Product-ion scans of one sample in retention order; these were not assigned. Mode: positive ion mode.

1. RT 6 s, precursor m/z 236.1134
mz,intensity
58.072,3
98.973,10
99.045,6
113.062,20
115.968,4
134.991,6
158.017,16
159.064,100
180.111,15
194.097,7
194.130,13
201.126,4
219.090,11
219.130,9

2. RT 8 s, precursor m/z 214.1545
mz,intensity
77.041,12
113.029,10
113.039,74
127.084,16
155.080,44
172.986,18
197.125,100
214.152,62

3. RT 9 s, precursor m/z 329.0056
mz,intensity
80.975,11
98.985,100
174.990,35
176.990,28
250.999,17
252.997,42
253.025,3
270.141,5
329.004,88

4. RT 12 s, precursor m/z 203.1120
mz,intensity
71.950,7
82.996,100
101.004,60
101.945,33
102.089,19
128.945,6
141.064,5
142.968,8
143.012,20
143.048,74
161.959,11

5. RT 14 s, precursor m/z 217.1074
mz,intensity
54.989,11
98.975,100
111.039,7
114.918,8
129.072,5
129.085,5
155.061,5
155.071,6
157.017,53
157.055,5
158.011,11
159.031,9
172.949,5
173.080,12
199.045,4
200.108,8
202.094,6
217.106,69

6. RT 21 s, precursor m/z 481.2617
mz,intensity
112.897,5
136.940,80
202.972,6
218.943,58
234.915,28
284.802,8
284.968,5
300.945,63
308.846,6
308.866,3
316.921,67
382.775,5
382.950,19
398.923,9
481.258,100

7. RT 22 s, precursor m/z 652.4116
mz,intensity
112.896,18
136.942,10
260.759,8
284.802,13
292.875,27
308.855,16
316.923,8
358.739,18
382.785,7
456.723,12
456.882,9
456.898,11
472.853,17
496.899,12
554.692,55
554.863,44
635.378,26
652.410,100

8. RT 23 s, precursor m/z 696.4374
mz,intensity
112.896,19
136.939,21
234.914,16
270.828,15
292.885,15
294.872,17
308.846,22
318.914,26
336.687,19
418.895,19
442.731,15
500.692,21
516.653,17
516.673,26
598.666,51
598.859,22
679.414,46
696.428,100

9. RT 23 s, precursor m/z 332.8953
mz,intensity
136.940,100
234.917,68
332.895,27

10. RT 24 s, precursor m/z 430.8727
mz,intensity
136.940,87
234.917,100
332.893,96
430.868,22

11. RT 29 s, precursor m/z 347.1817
mz,intensity
85.063,1
166.949,13
174.992,13
241.094,16
249.068,6
255.124,8
283.104,32
315.140,29
329.992,3
330.006,5
347.181,100

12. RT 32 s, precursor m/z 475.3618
mz,intensity
88.113,8
100.113,6
302.184,3
376.257,74
475.363,100

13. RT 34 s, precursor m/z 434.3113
mz,intensity
59.062,9
119.085,19
120.088,12
121.093,4
135.078,5
136.085,5
282.137,3
283.149,3
374.245,3
389.181,4
416.215,3
417.214,65
434.312,100

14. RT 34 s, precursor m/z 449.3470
mz,intensity
74.096,14
133.063,1
376.256,14
376.275,2
432.185,4
449.347,100

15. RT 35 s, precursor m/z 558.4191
mz,intensity
59.053,6
117.090,4
144.101,2
171.138,3
175.134,10
233.173,6
233.196,1
283.132,2
291.214,3
349.253,2
369.226,1
415.212,1
457.233,1
541.392,31
558.418,100

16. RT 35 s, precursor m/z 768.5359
mz,intensity
376.258,100
393.285,60
751.509,11
768.534,23

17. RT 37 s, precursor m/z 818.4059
mz,intensity
119.086,11
135.078,4
281.140,8
387.176,33
404.200,11
415.209,100
432.236,52
818.407,43

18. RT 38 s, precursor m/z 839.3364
mz,intensity
425.136,21
453.166,100
463.363,20
464.368,25
839.339,19

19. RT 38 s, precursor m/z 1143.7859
mz,intensity
376.259,62
393.285,99
751.508,27
768.535,100
1143.777,14

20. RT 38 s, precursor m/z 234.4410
mz,intensity
55.060,6
58.080,3
59.048,8
81.068,11
83.048,6
86.099,58
97.068,4
111.044,9
113.947,15
113.953,10
155.067,22
155.082,10
173.080,31
192.071,9
217.106,100
217.134,9
217.171,18
217.186,3

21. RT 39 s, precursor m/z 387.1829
mz,intensity
105.071,25
121.065,4
175.015,27
227.048,3
231.081,3
275.067,9
331.127,80
387.188,100

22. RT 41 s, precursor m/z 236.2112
mz,intensity
58.068,8
86.099,100
87.102,67

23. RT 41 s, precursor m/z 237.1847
mz,intensity
58.068,2
59.072,1
86.098,28
87.101,26
88.104,5
98.976,2
158.996,1
159.030,2
219.095,1
237.186,100

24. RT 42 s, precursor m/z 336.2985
mz,intensity
86.098,13
102.129,17
235.180,100

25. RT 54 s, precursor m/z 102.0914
mz,intensity
60.047,100
60.083,12
102.093,73

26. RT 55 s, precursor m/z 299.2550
mz,intensity
57.080,10
87.054,4
88.113,3
95.085,4
96.952,17
96.963,3
112.921,4
130.939,82
141.095,4
153.008,6
187.001,100
243.062,32
281.245,39
299.256,9

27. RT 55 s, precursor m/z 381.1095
mz,intensity
154.930,7
172.945,39
200.970,10
214.994,17
216.952,24
260.931,11
260.956,33
321.010,41
381.107,100

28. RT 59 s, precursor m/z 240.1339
mz,intensity
85.041,23
127.086,51
138.969,4
149.022,9
156.075,6
157.974,4
180.978,4
198.092,3
223.105,5
240.134,100

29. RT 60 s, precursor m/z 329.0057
mz,intensity
98.986,100
174.990,20
175.001,16
176.989,15
251.006,10
252.998,29
329.008,62

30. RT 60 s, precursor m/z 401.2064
mz,intensity
59.063,45
59.076,11
88.113,100
89.110,6
187.037,17
192.982,4
214.959,42
219.114,14
243.119,5
270.220,10
280.928,16
296.953,95
340.955,12
341.102,58

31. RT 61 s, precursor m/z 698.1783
mz,intensity
521.140,14
594.171,21
638.157,100
698.175,54

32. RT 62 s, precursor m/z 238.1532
mz,intensity
67.055,9
84.083,10
106.067,5
112.049,42
113.031,6
137.069,9
152.931,7
154.069,17
155.079,10
159.033,7
179.052,7
193.156,7
196.111,9
196.147,100
221.157,12
238.157,63

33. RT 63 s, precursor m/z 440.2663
mz,intensity
71.088,31
88.112,11
99.006,6
133.087,22
134.976,7
177.111,20
180.980,100
198.989,85
256.967,19
273.985,20
311.112,18
319.884,21
423.223,28
423.249,12
423.267,18
423.336,83
440.261,89

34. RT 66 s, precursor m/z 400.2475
mz,intensity
85.030,9
86.034,4
88.113,100
300.157,5
339.959,7
339.980,4
341.260,9
400.248,45

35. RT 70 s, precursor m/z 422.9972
mz,intensity
196.949,20
198.960,21
214.995,78
222.912,22
294.033,100
362.925,28

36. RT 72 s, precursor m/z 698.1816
mz,intensity
521.139,13
594.166,17
638.159,100
656.166,5
698.180,49

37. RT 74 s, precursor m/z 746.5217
mz,intensity
177.109,5
227.199,100
387.291,8
686.212,10
686.258,12
729.479,22
729.510,17

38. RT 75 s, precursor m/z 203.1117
mz,intensity
60.046,10
82.999,100
101.010,78
101.953,5
102.097,6
102.950,12
143.058,63
203.111,29

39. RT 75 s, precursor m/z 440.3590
mz,intensity
89.060,14
100.115,3
133.084,8
173.119,4
180.979,12
256.960,4
259.941,56
283.166,8
423.314,21
423.336,100
440.364,81

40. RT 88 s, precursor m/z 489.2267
mz,intensity
105.068,22
119.052,6
249.112,17
293.110,22
341.134,7
369.161,15
369.184,5
373.126,5
383.158,5
409.181,16
409.372,8
429.152,35
429.222,5
489.232,100

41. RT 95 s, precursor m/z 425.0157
mz,intensity
119.100,10
140.022,11
172.979,90
175.920,12
215.026,40
216.911,13
216.959,24
244.913,43
257.969,44
258.957,74
260.984,44
266.976,45
276.841,46
302.925,48
304.918,100
304.935,48

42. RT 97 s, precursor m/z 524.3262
mz,intensity
98.976,2
182.995,7
184.072,10
321.209,23
363.215,2
405.221,2
421.260,2
465.248,33
524.325,100

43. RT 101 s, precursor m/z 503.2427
mz,intensity
105.071,15
119.087,26
129.049,2
133.063,6
223.154,7
249.117,2
263.118,12
320.922,6
338.906,5
338.935,10
338.966,12
383.165,5
397.162,2
398.925,2
406.367,7
442.963,24
485.270,2
503.242,100

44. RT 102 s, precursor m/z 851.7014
mz,intensity
265.243,5
426.357,100
791.586,9
792.045,7
851.695,52

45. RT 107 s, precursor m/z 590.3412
mz,intensity
88.113,22
133.087,1
183.042,1
229.004,4
379.121,2
435.171,14
470.135,1
473.261,8
491.229,6
491.245,1
493.411,2
510.433,9
530.119,1
530.137,3
532.333,10
590.347,100

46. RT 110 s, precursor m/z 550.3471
mz,intensity
119.088,2
125.003,2
184.074,40
221.098,2
229.003,1
281.057,2
430.108,3
490.245,1
491.243,4
550.347,100

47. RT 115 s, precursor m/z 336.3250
mz,intensity
55.058,16
67.055,4
69.068,4
81.072,7
89.056,4
95.087,9
107.084,11
135.118,6
150.019,20
151.095,8
175.165,4
189.161,15
210.206,8
219.206,16
301.298,7
319.279,51
319.298,100
336.321,96

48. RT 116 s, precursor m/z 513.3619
mz,intensity
87.103,1
104.106,2
105.113,2
184.071,8
185.076,3
185.085,1
186.079,8
187.079,1
327.202,1
436.296,3
457.152,15
457.194,1
495.323,2
495.333,1
495.357,11
510.366,1
511.714,1
513.365,100

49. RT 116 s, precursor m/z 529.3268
mz,intensity
104.108,13
162.945,3
184.073,2
240.095,2
260.926,1
309.211,1
316.943,2
327.286,2
389.165,1
433.195,1
433.217,2
445.213,1
473.134,5
492.277,2
492.340,16
499.796,5
527.635,2
529.327,100

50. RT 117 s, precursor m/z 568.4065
mz,intensity
184.072,14
492.340,7
510.354,100
568.405,11

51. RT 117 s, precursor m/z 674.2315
mz,intensity
555.158,3
557.150,4
557.172,4
614.180,90
614.336,6
616.174,100
674.224,26

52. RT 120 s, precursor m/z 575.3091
mz,intensity
59.065,8
104.106,2
430.730,1
451.211,3
473.261,2
473.270,2
473.281,4
474.245,1
474.296,2
515.197,2
517.379,1
532.324,3
532.346,7
533.342,15
548.318,1
558.172,5
575.309,100

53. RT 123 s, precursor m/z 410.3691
mz,intensity
57.072,1
59.063,26
84.091,2
88.113,1
149.024,4
375.248,4
393.248,5
393.327,1
410.374,100

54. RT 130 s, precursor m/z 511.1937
mz,intensity
184.076,11
185.076,3
453.188,4
455.137,71
511.196,100

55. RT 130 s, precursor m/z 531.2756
mz,intensity
119.086,45
133.064,11
235.143,1
253.162,2
263.130,2
307.116,4
321.043,2
397.191,8
531.276,100

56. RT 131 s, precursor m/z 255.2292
mz,intensity
55.057,28
69.073,14
83.084,15
93.068,8
98.975,33
127.090,9
129.025,28
130.015,29
143.083,20
154.095,21
154.104,10
167.160,22
170.084,33
171.070,65
209.178,36
213.079,37
237.219,26
255.229,100

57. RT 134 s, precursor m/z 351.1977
mz,intensity
85.043,11
98.987,8
185.113,4
196.155,5
270.150,5
308.150,10
310.173,100

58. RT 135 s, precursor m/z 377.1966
mz,intensity
98.975,4
256.964,95
317.013,4
317.187,8
377.196,100

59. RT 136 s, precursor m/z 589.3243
mz,intensity
59.063,10
468.155,4
469.166,12
529.154,4
529.266,2
589.324,100

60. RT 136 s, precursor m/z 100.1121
mz,intensity
53.042,4
55.057,100
58.068,5
83.087,80
100.114,90

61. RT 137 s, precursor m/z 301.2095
mz,intensity
62.061,3
71.089,2
132.937,1
180.978,19
189.002,1
241.032,2
241.047,1
266.216,2
283.287,2
284.264,1
284.297,1
301.211,100

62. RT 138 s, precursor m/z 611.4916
mz,intensity
295.196,100
355.230,4
551.433,89
611.488,7

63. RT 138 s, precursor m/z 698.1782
mz,intensity
521.141,11
594.171,16
638.157,100
656.162,4
698.182,44

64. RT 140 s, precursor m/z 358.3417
mz,intensity
59.063,27
152.060,5
229.045,4
256.962,7
341.094,100
358.340,22

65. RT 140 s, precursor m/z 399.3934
mz,intensity
55.059,7
83.084,9
88.113,5
100.112,100
199.070,20
199.079,11
255.202,7
269.206,4
279.220,43
283.262,4
299.163,29
300.287,55
339.235,11
339.277,17
381.306,27
381.323,7
382.248,5
399.393,78

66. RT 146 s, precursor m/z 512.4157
mz,intensity
89.060,6
123.080,3
133.089,11
177.113,6
189.129,3
239.148,5
283.174,5
321.221,4
327.202,59
327.225,8
452.159,5
495.399,11
512.411,100

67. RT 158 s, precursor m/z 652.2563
mz,intensity
100.112,6
579.213,41
616.177,42
635.273,28
635.315,85
635.396,85
637.316,71
643.345,100
644.334,29

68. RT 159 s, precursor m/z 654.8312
mz,intensity
337.023,3
525.177,9
526.184,6
581.241,31
582.245,32
637.304,62
638.308,100

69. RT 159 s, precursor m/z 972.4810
mz,intensity
581.237,18
637.303,100
638.307,9
654.332,27
972.479,17

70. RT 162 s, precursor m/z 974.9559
mz,intensity
581.240,15
637.304,100
638.305,17
639.312,6
654.333,17
659.284,80
660.291,8
974.958,52

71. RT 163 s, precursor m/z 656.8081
mz,intensity
393.086,3
525.174,8
527.178,6
581.241,34
582.248,8
583.248,25
584.248,10
637.304,100
638.310,10
639.309,63
640.312,42
654.332,13
656.807,26

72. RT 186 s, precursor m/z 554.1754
mz,intensity
207.032,11
223.063,25
266.998,24
281.050,23
297.082,6
341.017,3
355.069,77
371.100,100
519.136,5
537.145,8
554.173,28

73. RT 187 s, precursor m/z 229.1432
mz,intensity
67.060,9
85.038,30
95.965,22
95.980,22
100.077,33
127.951,95
129.056,12
168.981,38
168.999,100
173.097,14
187.148,45
187.157,30
211.101,16
211.138,16

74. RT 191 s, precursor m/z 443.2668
mz,intensity
309.210,42
323.226,100
383.252,24
443.263,28

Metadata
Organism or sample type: Homo sapiens
Sample: material: plasma
Title: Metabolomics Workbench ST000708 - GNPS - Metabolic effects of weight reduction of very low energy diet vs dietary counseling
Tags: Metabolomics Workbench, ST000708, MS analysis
